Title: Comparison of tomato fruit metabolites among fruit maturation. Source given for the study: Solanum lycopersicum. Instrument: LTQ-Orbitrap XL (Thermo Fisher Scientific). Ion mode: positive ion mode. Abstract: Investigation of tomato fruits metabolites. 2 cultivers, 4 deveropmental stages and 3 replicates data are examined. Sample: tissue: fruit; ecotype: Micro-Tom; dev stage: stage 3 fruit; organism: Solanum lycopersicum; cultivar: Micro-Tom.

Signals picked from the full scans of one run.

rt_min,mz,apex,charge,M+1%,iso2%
10.41,536.197,7.7e4,1,28,-
10.41,797.195,7.4e4,1,51,-
10.41,443.100,6.8e4,-,-,-
10.41,371.170,5.9e4,-,-,-
10.41,796.187,5.3e4,-,-,-
10.43,760.302,2.4e5,1,32,9
10.43,389.180,1.4e5,1,18,-
10.43,191.107,1.1e5,-,-,-
10.43,238.055,6.1e4,-,-,-
10.43,355.126,5.8e4,-,-,-
10.43,198.799,5.2e4,-,-,-
10.43,401.163,4.7e4,-,-,-
10.43,355.061,4.6e4,-,-,-
10.43,225.149,4.4e4,-,-,-
10.43,355.161,4.3e4,-,-,-
10.45,355.123,1.1e5,-,-,-
10.45,355.081,8.9e4,-,-,-
10.45,387.201,8.3e4,1,22,-
10.45,355.134,5.6e4,-,-,-
10.45,568.163,5.5e4,2,51,-
10.45,246.041,5.2e4,-,-,-
10.45,355.149,4.8e4,-,-,-
10.45,425.066,4.7e4,-,-,-
10.45,374.577,4.5e4,-,-,-
10.45,632.176,4.4e4,-,-,-
10.45,327.326,4.2e4,-,-,-
10.48,549.254,2.3e5,1,25,-
10.48,145.028,6.5e4,-,-,-
10.48,217.542,4.8e4,-,-,-
10.48,745.210,4.4e4,2,103,-
10.50,559.109,2.9e5,2,59,-
10.50,731.180,1.6e5,1,31,-
10.50,753.162,1.5e5,1,32,-
10.50,551.123,1.4e5,2,47,-
10.50,109.028,1.1e5,-,-,-
10.50,419.073,9.1e4,1,25,-
10.50,762.109,9.0e4,-,-,-
10.50,728.171,8.3e4,2,98,-
10.50,393.058,7.8e4,-,-,-
10.50,543.135,6.7e4,2,90,-
10.50,198.796,6.5e4,-,-,-
10.50,1087.251,6.4e4,1,53,-
10.50,532.250,6.3e4,-,-,-
10.50,327.331,5.9e4,-,-,-
10.50,287.060,5.8e4,-,-,-
10.50,736.157,5.1e4,2,72,-
10.50,356.114,4.6e4,-,-,-
10.52,400.160,2.2e5,-,-,-
10.52,204.087,1.8e5,-,-,-
10.52,377.084,1.6e5,1,22,-
10.52,382.062,1.3e5,2,31,-
10.52,374.076,1.2e5,-,-,-
10.52,963.376,1.1e5,1,56,23
10.52,225.528,1.0e5,2,23,-
10.52,566.281,8.6e4,-,-,-
10.52,104.071,7.6e4,-,-,-
10.52,1116.204,7.1e4,1,74,40
10.52,195.085,7.0e4,-,-,-
10.52,578.125,4.9e4,-,-,-
10.52,206.045,4.8e4,-,-,-
10.55,163.060,3.0e5,1,9,-
10.55,212.092,2.2e5,1,9,-
10.55,198.097,2.1e5,-,-,-
10.55,180.087,2.0e5,-,-,-
10.55,166.086,1.6e5,-,-,-
10.55,224.055,9.6e4,-,-,-
10.55,237.087,9.1e4,-,-,-
10.55,559.124,7.6e4,-,-,-
10.55,223.118,6.2e4,-,-,-
10.55,355.069,5.6e4,-,-,-
10.55,464.107,5.1e4,2,60,-
10.55,163.035,4.8e4,-,-,-
10.57,230.102,3.2e5,-,-,-
10.57,774.282,2.6e5,1,27,-
10.57,355.090,1.8e5,1,17,-
10.57,254.102,1.4e5,1,19,-
10.57,274.201,8.0e4,-,-,-
10.57,238.071,7.2e4,-,-,-
10.57,161.044,6.7e4,-,-,-
10.57,327.338,5.9e4,-,-,-
10.57,172.097,5.0e4,-,-,-
10.59,808.360,1.2e5,1,35,-
10.59,355.139,5.6e4,-,-,-
10.59,188.071,4.2e4,-,-,-
10.61,295.102,2.3e5,1,11,-
10.61,1014.366,1.2e5,1,45,-
10.61,822.339,1.2e5,1,40,-
10.61,218.102,1.0e5,-,-,-
10.61,403.160,6.5e4,-,-,-
10.61,217.097,6.4e4,-,-,-
10.61,185.117,6.3e4,-,-,-
10.61,792.292,6.3e4,-,-,-
10.61,448.218,6.2e4,-,-,-
10.61,577.912,4.2e4,-,-,-
10.61,259.081,4.2e4,-,-,-
10.64,382.207,4.7e4,-,-,-
10.66,276.181,3.1e5,1,13,-
10.66,806.308,1.7e5,1,44,-
10.66,508.202,1.1e5,1,20,-
10.66,725.313,8.0e4,-,-,-
10.69,160.133,1.1e5,-,-,-
10.69,322.186,9.8e4,-,-,-
10.71,177.055,1.0e5,-,-,-
10.74,565.291,2.1e5,2,50,-
10.74,340.160,1.9e5,1,14,-
10.74,377.196,1.5e5,3,52,-
10.74,434.202,5.2e4,-,-,-
10.74,556.148,5.1e4,-,-,-
10.76,198.097,2.3e5,-,-,-
10.76,852.313,2.0e5,1,43,10
10.76,204.087,1.7e5,-,-,-
10.76,280.995,4.5e4,-,-,-
10.79,163.060,3.0e5,1,9,-
10.79,241.107,2.0e5,1,10,-
10.79,522.218,1.4e5,1,19,-
10.79,161.044,7.9e4,-,-,-
10.79,325.113,6.7e4,-,-,-
10.79,104.071,6.4e4,-,-,-
10.79,206.045,6.3e4,-,-,-
10.79,344.170,6.2e4,-,-,-
10.79,223.096,5.3e4,-,-,-
10.79,327.334,4.7e4,-,-,-
10.79,216.123,4.4e4,-,-,-
10.79,279.988,4.3e4,-,-,-
10.81,295.165,4.0e5,1,16,-
10.84,199.180,6.0e4,-,-,-
10.88,335.134,2.7e5,1,16,-
10.88,568.260,2.5e5,1,24,-
10.88,353.144,1.8e5,1,13,-
10.88,177.112,1.0e5,-,-,-
10.88,457.112,9.1e4,1,15,-
10.88,822.303,8.5e4,1,34,-
10.88,773.214,6.3e4,1,39,-
10.88,159.102,5.8e4,-,-,-
10.88,376.160,5.0e4,-,-,-
10.91,434.238,9.9e4,1,19,-
10.91,389.181,8.8e4,-,-,-
10.91,340.197,5.5e4,-,-,-
10.93,131.086,4.8e4,-,-,-
10.96,198.097,2.2e5,-,-,-
10.96,254.102,1.7e5,-,-,-
10.96,411.162,6.0e4,-,-,-
10.96,130.526,5.5e4,-,-,-
10.96,150.020,4.8e4,-,-,-
10.99,157.086,1.4e5,-,-,-
10.99,237.087,1.0e5,-,-,-
10.99,146.081,8.1e4,-,-,-
10.99,382.207,6.5e4,-,-,-
10.99,904.266,4.4e4,1,40,-
11.01,549.254,2.3e5,1,25,-
11.01,387.201,1.4e5,1,21,-
11.01,359.131,7.3e4,-,-,-
11.01,337.149,5.7e4,-,-,-
11.01,391.068,5.4e4,-,-,-
11.01,207.138,5.2e4,-,-,-
11.01,390.061,4.4e4,-,-,-
11.01,318.227,4.4e4,-,-,-
11.07,380.191,5.8e4,-,-,-
11.07,400.218,4.9e4,-,-,-
11.09,408.223,6.4e4,-,-,-
11.12,374.145,2.2e5,1,18,-
11.15,441.175,5.7e4,-,-,-
11.18,180.087,2.9e5,1,5,-
11.18,212.092,2.8e5,-,-,-
11.18,166.086,2.0e5,-,-,-
11.18,204.087,1.8e5,-,-,-
11.18,207.065,1.4e5,-,-,-
11.18,102.055,1.4e5,-,-,-
11.18,248.113,1.1e5,-,-,-
11.18,387.128,1.1e5,1,20,-
11.18,238.071,9.5e4,-,-,-
11.18,224.055,9.5e4,-,-,-
11.18,161.044,7.7e4,-,-,-
11.18,206.045,7.2e4,-,-,-
11.18,282.097,6.2e4,-,-,-
11.18,409.110,5.5e4,-,-,-
11.18,232.191,5.5e4,-,-,-
11.18,406.243,5.2e4,-,-,-
11.18,385.092,5.0e4,-,-,-
11.18,214.107,4.6e4,-,-,-
11.18,251.034,4.4e4,-,-,-
11.21,104.071,6.7e4,-,-,-
11.21,414.045,4.5e4,-,-,-
11.21,510.182,4.3e4,-,-,-
11.21,404.191,4.3e4,-,-,-
11.23,502.239,2.8e5,1,22,-
11.23,325.113,6.8e4,-,-,-
11.26,276.217,1.9e5,1,16,-
11.26,179.070,7.4e4,-,-,-
11.28,632.212,6.1e4,1,29,-
11.28,113.964,4.6e4,-,-,-
11.31,177.167,3.5e5,-,-,-
11.31,182.985,1.3e5,-,-,-
11.31,362.181,1.0e5,1,22,-
11.31,436.342,4.3e4,-,-,-
11.31,285.133,4.2e4,-,-,-
11.34,456.136,1.0e5,1,18,-
11.34,407.690,4.5e4,-,-,-
11.37,702.282,4.7e4,1,28,-
11.41,390.741,1.3e5,2,50,-
